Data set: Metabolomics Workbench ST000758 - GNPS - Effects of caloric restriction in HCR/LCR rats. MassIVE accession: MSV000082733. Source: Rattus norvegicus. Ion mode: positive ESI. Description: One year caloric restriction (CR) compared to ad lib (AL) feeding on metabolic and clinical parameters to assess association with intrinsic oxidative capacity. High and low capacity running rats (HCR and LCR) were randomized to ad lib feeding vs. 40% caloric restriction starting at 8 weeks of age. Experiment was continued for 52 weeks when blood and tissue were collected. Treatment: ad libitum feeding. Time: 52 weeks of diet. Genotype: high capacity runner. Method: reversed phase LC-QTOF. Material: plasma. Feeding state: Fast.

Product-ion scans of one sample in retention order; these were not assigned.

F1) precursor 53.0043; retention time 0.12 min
53.0023:999

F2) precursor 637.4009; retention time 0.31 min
634.8652:268 634.6945:418 634.6499:115 634.5277:359 631.8596:123 631.6902:163 265.1491:147 243.1382:109 221.1254:384 199.1129:195 177.1010:733 155.0903:144 146.0850:130 133.0778:999 131.0623:117 124.0725:180 89.0554:592 87.0400:115

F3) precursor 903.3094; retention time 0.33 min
903.3119:999 899.3024:25 899.0569:61 898.8074:89 898.5679:16 872.5338:18 529.3181:14 397.2477:18 353.2155:19 309.1916:25 265.1631:22 221.1388:43 199.1243:15 177.1115:78 175.0959:15 155.0982:18 133.0855:100 89.0611:41

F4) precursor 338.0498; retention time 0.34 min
338.0521:29 285.0477:141 232.0460:92 230.0483:40 196.0669:30 194.0685:20 179.0404:954 177.0427:999 105.0902:58 90.0616:29 88.0641:210 73.0362:41 71.0383:235

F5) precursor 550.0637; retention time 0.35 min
432.1562:396 390.7082:921 388.8468:214 388.7108:999 349.1884:203 278.8630:91 276.8598:136 275.9529:181 272.7864:225 221.1432:323 219.0298:201 185.9578:148 177.1109:271 133.0860:399 124.0782:212 112.8966:115 73.0303:247 58.0437:83

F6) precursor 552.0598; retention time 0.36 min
498.6037:250 443.7190:472 435.7725:312 392.8987:259 392.7724:592 392.7025:999 390.7223:295 390.7137:427 390.7034:464 388.7157:510 370.7729:395 318.9592:467 304.7376:261 274.7959:310 265.8393:487 254.8500:298 212.8364:837 112.8974:456

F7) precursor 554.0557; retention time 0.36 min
500.8841:241 422.6531:221 394.9006:940 394.7076:427 392.9018:500 392.7774:341 392.7109:512 390.7151:213 320.7173:999 304.7407:376 288.7711:274 286.7714:325 219.0236:223 214.8352:547 212.8378:361 203.0504:215 114.8940:331 112.8951:559

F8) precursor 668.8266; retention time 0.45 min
668.8187:545 571.0951:274 570.8337:999 570.7393:137 488.8293:617 472.8486:894 390.9814:113 390.8509:354 316.9250:238 308.8458:359 292.8778:901 276.9115:143 234.9153:193 218.9426:233 210.8720:208 160.9111:109 136.9419:238 112.8990:340

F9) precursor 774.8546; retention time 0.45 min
774.8474:975 715.0322:196 677.0670:85 676.8699:357 610.8384:141 594.8773:999 578.9025:567 512.8818:231 496.9076:123 496.8951:287 480.9207:332 414.8961:334 398.9163:129 316.9167:586 300.9447:193 234.9177:219 218.9441:200 136.9403:171

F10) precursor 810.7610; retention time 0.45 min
810.7685:361 751.0131:174 750.8719:159 548.8328:111 532.8147:220 466.9179:91 425.1345:999 400.9257:85 376.8756:82 316.9128:226 302.9503:55 300.9465:110 294.8701:127 292.8732:118 234.9161:97 218.9505:63 176.8748:77 136.9407:130

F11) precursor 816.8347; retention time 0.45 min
816.8250:999 756.9852:259 718.9095:568 718.8281:410 652.8405:301 636.8430:475 620.8264:264 576.8314:226 570.8354:169 554.8530:332 521.0115:161 456.8983:201 456.8750:352 316.9142:419 300.9429:163 292.8806:356 292.8672:241 112.8936:162

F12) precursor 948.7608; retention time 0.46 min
948.7571:868 924.2411:510 923.9921:999 918.6182:183 888.9273:420 888.6138:240 692.8853:53 573.0446:193 572.8267:48 490.8364:178 474.8438:175

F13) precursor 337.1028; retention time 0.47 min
319.2294:999 319.2145:378 302.2226:736 301.2192:472 277.1712:453 277.0749:352 255.1051:372 238.9120:397 236.9168:482 178.8722:384 138.9388:560 136.9411:301 131.0872:259 130.0772:276 117.0680:245 112.8939:438 105.0715:279 93.0709:256

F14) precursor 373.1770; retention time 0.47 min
373.1749:999 356.2285:13 355.2633:318 338.2355:16 337.2511:34 320.2331:36 319.2427:21 313.1196:29 302.2184:30 291.1567:24 291.0831:33 275.0418:12 213.1644:14 199.1533:12 159.1193:15 145.1048:38 133.1011:16 119.0868:15

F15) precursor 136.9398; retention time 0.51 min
136.9405:999 122.0715:20 110.0146:57 95.0642:18 91.0540:87 79.0505:65 77.0412:16 67.0564:22

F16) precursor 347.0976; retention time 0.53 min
347.0984:447 329.2122:150 311.1981:39 293.1932:44 287.0776:805 145.0970:26 143.0818:27 136.9392:20 121.0992:25 121.0643:37 120.9662:999 97.0669:23

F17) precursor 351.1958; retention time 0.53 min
351.1959:999 333.2043:74 319.1995:14 316.2059:26 297.1905:13 291.1630:16 291.1469:16 281.1913:24 269.1236:16 251.1456:21 229.0928:17 217.1231:25 155.0880:26 153.0381:12 137.0594:22 121.0641:14 105.0684:14 67.0575:14

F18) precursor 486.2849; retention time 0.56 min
486.2831:999 469.3426:82 469.3273:82 451.3457:40 426.1527:52 387.1809:75 380.1817:49 203.0397:9 105.0652:26 100.1139:187 89.0643:24 83.0884:6

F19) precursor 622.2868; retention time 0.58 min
622.2920:999 605.2618:10 605.2341:15 563.2161:321 549.1938:14 453.1690:34 439.2300:30 437.1877:30 433.2393:17 426.1361:17 415.2184:19 415.2068:44 404.1992:31 387.1863:27 219.1741:45 208.1708:26 208.1326:49 104.1060:26

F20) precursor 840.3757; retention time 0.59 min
454.1711:999 453.1672:934 426.1387:242 425.1358:244

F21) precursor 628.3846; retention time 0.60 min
628.3871:91 611.1555:999 610.3849:22 555.0947:228 422.9993:79 214.1785:221 196.1721:23 154.1231:28

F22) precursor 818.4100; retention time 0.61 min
818.4127:211 432.2386:511 415.2119:999 404.2060:142 387.1800:238 281.1382:63 135.0792:28 119.0850:105

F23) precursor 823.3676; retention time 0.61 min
823.3677:256 453.1674:56 437.1934:999 409.1614:224

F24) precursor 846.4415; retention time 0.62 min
846.4420:165 432.2378:431 415.2110:999 397.2004:28 295.1176:26 281.1386:99 135.0802:43 119.0855:130

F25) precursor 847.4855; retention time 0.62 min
433.2426:439 432.2385:440 416.2162:951 415.2118:999 295.1172:23 282.1412:39 281.1382:86 135.0799:46 120.0885:43 119.0854:157

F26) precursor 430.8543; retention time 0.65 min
415.2021:283 413.1957:257 297.1310:669 279.1176:105 136.0813:118 135.1001:59 135.0860:308 133.0648:999 120.0905:55 119.0850:506 107.0868:26

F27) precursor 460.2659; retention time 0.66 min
460.2661:999 443.2066:295 425.3038:13 425.1983:16 415.2105:439 397.2108:18 397.1910:16 295.1172:22 281.1389:49 147.0648:12 135.0806:125 133.0621:25 129.0529:16 119.0847:506 107.0842:13

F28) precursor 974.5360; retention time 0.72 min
974.5443:154 678.4214:20 677.4177:21 560.3337:999 542.3254:844 524.3117:34 184.0732:32

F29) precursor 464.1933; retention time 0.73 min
447.3110:75 447.2048:824 447.1707:999 415.2155:41 391.1065:509 353.1869:136 335.0470:103 297.1264:40 259.0119:24 165.0297:67

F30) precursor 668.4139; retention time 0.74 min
668.4130:729 650.4142:33 454.1692:35 453.1851:29 453.1656:27 438.1884:25 432.2367:47 415.2123:238 254.2102:999 254.1628:32 254.1369:24 253.2043:31 236.2018:164 194.1535:259 192.1723:34 119.0868:36 80.0501:24

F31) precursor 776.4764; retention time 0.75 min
776.4770:39 456.1707:159 455.1685:162 454.1706:67 453.1675:38 432.2374:350 415.2118:999 362.2683:29 281.1378:54 135.0797:29 119.0848:99

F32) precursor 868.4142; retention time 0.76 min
454.1717:950 453.1679:999

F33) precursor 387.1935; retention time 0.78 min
387.1935:960 370.1854:647 369.1815:22 331.1315:999 314.1226:491 313.1193:149 275.0676:108 258.0612:47 257.0582:25 231.0755:70 227.0451:48 175.0150:394 83.0494:54

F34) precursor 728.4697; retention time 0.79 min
728.4749:40 432.2385:204 417.2198:28 416.2104:29 415.2115:999 408.1411:39 407.1400:54 281.1358:80 135.0800:37 119.0848:130

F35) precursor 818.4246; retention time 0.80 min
818.4262:345 801.4112:22 801.3826:48 453.1551:21 432.2378:202 415.2104:651 404.2177:300 387.1931:999 369.1768:29 331.1304:147 281.1413:31 119.0845:77

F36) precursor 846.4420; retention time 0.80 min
846.4427:115 432.2392:285 415.2121:999 281.1388:68 135.0799:25 119.0854:97

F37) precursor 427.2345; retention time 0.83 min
427.2383:999 410.3254:117 409.2641:21 374.2868:39 369.1967:26 367.2232:10 365.2059:26 349.1801:48 288.9331:23 59.0625:323

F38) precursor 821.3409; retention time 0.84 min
821.3512:148 453.1669:999 437.1915:96 407.1835:62 407.1400:162

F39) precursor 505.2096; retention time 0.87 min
505.2050:162 488.2706:83 487.3144:25 470.2620:25 467.1599:33 449.1518:859 393.0889:999 385.2075:44 383.1719:22 368.1923:33 367.1964:129 359.1884:29 346.2065:28 341.1906:52 341.1711:35 337.0247:412 163.0165:29 119.0862:23

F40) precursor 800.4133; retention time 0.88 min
800.4193:217 454.1707:129 453.1668:142 449.1487:25 432.2387:267 416.2316:23 415.2105:999 399.1978:22 386.2113:233 385.2061:23 369.1840:456 313.1213:96 281.1385:63 135.0801:27 119.0865:85

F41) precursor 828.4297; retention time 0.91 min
828.4282:162 508.2703:46 507.3003:37 479.2255:27 460.2762:114 449.1556:61 432.2370:184 415.2134:420 414.2286:975 399.1926:29 397.2018:999 372.3163:40 324.2567:30 281.1396:45 263.1304:202 247.1340:77 230.2542:56 119.0854:223

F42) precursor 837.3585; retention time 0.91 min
837.3576:166 739.3474:21 495.2151:153 453.1687:999 449.1492:40 439.1905:72 437.1920:74 433.2405:24 423.2087:30 423.1577:633 422.2023:48 421.2166:32 416.2065:26

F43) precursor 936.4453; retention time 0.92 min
936.4420:468 919.4282:32 522.2413:172 505.2119:72 449.1476:480 432.2398:263 415.2115:999 393.0846:51 281.1383:78 119.0853:65

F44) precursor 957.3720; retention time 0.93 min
957.3729:257 543.1651:149 487.1083:33 453.1664:999

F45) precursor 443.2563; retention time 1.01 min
443.2531:999 425.3455:68 383.1858:64 365.1970:42 365.1754:84 357.0052:21 340.2361:60 338.9993:141 323.2522:79 276.2085:73 263.1316:27 147.1230:80 133.0602:13 119.0833:107 107.0916:11 105.0754:34 59.0635:348

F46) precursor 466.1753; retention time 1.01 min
466.1734:270 449.3167:67 449.1484:999 393.0902:776 337.0219:290 315.1033:80 272.2594:106 260.9992:54 163.0154:26 133.0610:26

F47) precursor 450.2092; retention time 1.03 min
450.2058:160 448.7062:46 433.2288:72 433.1986:106 433.1751:999 415.3203:105 406.2274:61 397.3087:125 394.0892:291 393.0839:59 377.0898:96 338.0260:93 337.0153:47 299.1072:86 175.0184:46 119.0850:401 117.0685:42 91.0549:41

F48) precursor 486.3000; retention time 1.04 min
486.2976:999 484.0233:43 469.3591:43 469.3418:43 469.3105:168 469.2556:124 468.3232:14 413.1706:13 345.2118:24 328.2010:48 283.1651:11 273.2642:76 173.1287:78 147.0678:64 119.0860:14 89.0586:25 88.1129:439

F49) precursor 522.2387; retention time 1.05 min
522.2377:119 505.2164:147 449.1490:999 393.0864:430 337.0235:113 260.9922:54 105.0706:23

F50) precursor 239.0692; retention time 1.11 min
222.1668:152 221.1834:403 207.1121:49 169.0864:265 166.0900:131 163.0743:999 133.0877:39 107.0841:105 105.0397:348 105.0323:305 95.0913:99 77.0406:179 59.0499:260 57.0716:38

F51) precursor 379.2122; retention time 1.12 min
379.2136:112 319.1610:77 276.9609:143 275.0160:142 258.9641:303 258.9410:69 256.9713:464 246.1930:67 232.9722:109 232.9519:66 232.0866:65 230.9946:87 214.9549:999 196.9418:80 188.0789:79 172.9432:75 149.0227:335 71.0937:151

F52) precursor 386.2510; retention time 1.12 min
386.2492:60 369.1847:315 351.2230:29 323.2225:40 313.1207:999 312.1344:33 281.1742:109 257.0597:41 219.1399:108 215.1437:418 201.1265:60 187.1098:66 173.1303:68 165.0921:34 159.0802:144 145.1015:30 131.0852:36 57.0722:71

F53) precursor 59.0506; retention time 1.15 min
59.0740:182 59.0636:999 59.0535:281

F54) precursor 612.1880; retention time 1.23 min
612.1876:509 595.1622:999 565.1575:45 539.1010:251 509.0807:29 483.0435:26 335.1808:90 279.1156:136 271.2080:55 223.0521:60 215.1452:25

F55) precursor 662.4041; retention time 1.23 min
662.3997:999 641.3579:9 602.3232:34 602.2805:59 602.2559:26 558.2944:138 558.2722:47 547.3569:24 546.2892:32 545.3547:32 545.3323:73 544.3557:77 502.2580:62 494.3262:15 184.0729:263 104.1107:32

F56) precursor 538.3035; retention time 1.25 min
538.3076:999 526.3279:77 521.2393:90 508.7962:114 480.3592:25 479.1712:49 476.3156:61 476.2909:25 467.3836:36 417.1541:11 413.1827:34 343.1949:31 301.0583:39 240.0944:26 184.0735:215 162.9441:22 125.0007:75 104.1077:73

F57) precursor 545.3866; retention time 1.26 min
543.5972:54 527.3328:474 185.0765:321 184.0736:999 124.9998:67 105.1110:50 104.1082:195 86.0979:41

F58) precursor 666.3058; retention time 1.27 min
666.3078:999 649.4020:8 648.3881:8 606.2888:350 584.3005:29 566.3215:14 563.1922:14 550.2659:79 547.2020:52 520.3554:50 520.3306:123 503.1942:85 501.1702:10 423.2151:23 367.1952:160 282.0456:15 184.0720:83 104.1058:32

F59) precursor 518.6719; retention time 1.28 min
516.2936:50 501.3598:49 501.2950:98 501.2555:49 500.3100:172 494.3129:73 483.3411:145 459.2428:999 184.0910:75 184.0707:758 140.0806:104 133.0893:101 124.9998:98 104.1095:288 86.0999:31

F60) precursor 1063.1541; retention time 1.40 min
1063.1624:999 1061.6372:9 1060.2764:9 1059.7195:18 1039.7017:11 1039.6670:28 623.4472:17 559.3289:12 544.3376:197 543.3270:24 542.3173:22 534.3490:10 521.3419:12 520.3411:205 484.2583:11 483.2424:9 184.0746:22 104.1087:13

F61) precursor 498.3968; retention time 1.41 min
498.3987:95 481.3710:44 480.3343:94 327.1998:43 186.0777:379 185.0763:472 184.0735:999 127.0045:22 124.9988:57 86.0969:29

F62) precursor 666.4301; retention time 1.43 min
666.4307:999 664.2804:8 649.3157:8 606.3093:24 606.2628:8 552.3414:6 552.3113:16 551.8151:7 534.2859:6 527.3134:61 526.3990:7 520.3367:105 515.8196:7 515.3123:51 502.3271:12 184.0732:213 125.0013:6 104.1067:8

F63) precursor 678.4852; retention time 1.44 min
678.4780:999 661.4565:130 661.4199:19 618.3061:533 616.2914:23 558.2803:78 539.3126:72 535.3235:28 534.2819:16 527.8101:29 527.3110:151 518.3260:17 513.2016:28 502.2480:25 499.2076:23 291.2309:48 247.2064:30 184.0717:47

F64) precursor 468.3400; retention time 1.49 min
468.3435:999 451.3689:93 451.2484:17 451.2199:9 433.3305:51 415.3139:25 317.1759:29 283.1739:137 184.0708:47 177.1115:51 166.0593:5 133.0841:42 124.9986:18 113.0600:13 104.1077:166 89.0582:23 86.1043:15 85.0315:6

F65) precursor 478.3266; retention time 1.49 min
478.3257:999 476.8083:6 476.7805:13 460.2772:47 443.3593:23 434.2693:12 434.2462:9 425.3371:79 419.2608:33 407.3322:12 337.2749:128 250.1796:7 187.1444:6 181.0289:6 125.0004:10 104.1048:6 86.0982:11 62.0643:7

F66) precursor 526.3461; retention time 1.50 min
526.3473:999 518.3256:201 509.3961:32 509.3181:43 467.2979:31 467.2773:195 467.2584:108 459.2685:82 459.2404:92 343.2808:53 337.2827:26 327.2023:218 313.2669:42 295.1902:33 227.2082:22 146.9777:26 133.0847:63 104.1100:45

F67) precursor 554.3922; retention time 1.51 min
554.3913:114 496.3401:999 478.3311:46 184.0736:274

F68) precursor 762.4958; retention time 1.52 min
762.4937:999 760.5266:23 744.4381:29 726.4400:45 658.2628:12 534.2898:101 519.3179:11 518.3216:34 515.3180:45 496.3458:12 482.7385:16 478.3095:10 478.2634:27 475.2200:21 431.1802:10 240.1029:13 184.0735:48 104.1073:39

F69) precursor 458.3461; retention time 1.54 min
458.3475:988 441.3223:999 335.2577:39 315.1805:549 291.2341:89 271.1555:46 247.2026:40 209.1146:86 165.0901:107 133.0848:75 121.0647:76 89.0603:47 71.0875:33

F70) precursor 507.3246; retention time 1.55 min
507.3249:999 498.3215:36 496.3412:555 490.2306:69 480.2933:30 478.3292:185 477.7893:13 462.2815:53 459.2470:170 419.2535:20 342.1892:26 313.2744:66 240.1000:16 184.0731:150 146.9800:16 125.0001:14 104.1073:103 86.0974:16

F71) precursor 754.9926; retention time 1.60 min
754.9915:879 518.3216:999 507.3248:35 497.3426:30 496.3394:749 478.3273:88 459.2474:184 184.0724:111 104.1066:80

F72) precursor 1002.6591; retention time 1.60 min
1002.6591:999 999.4332:6 992.6790:7 991.6687:226 910.5435:8 754.9912:11 518.3178:35 510.3558:8 507.3658:5 496.3367:75 478.3290:7 459.2491:6 104.1067:8

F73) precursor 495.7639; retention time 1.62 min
478.3300:437 419.2558:31 313.2742:91 258.1108:33 184.0739:999 166.0630:24 124.9999:78 104.1081:246 86.0980:56

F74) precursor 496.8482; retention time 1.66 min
494.7521:40 479.3337:55 478.3301:399 419.2558:33 313.2741:87 258.1105:36 185.0760:36 184.0736:999 166.0629:35 125.0003:113 104.1083:266 86.0980:72 60.0834:22
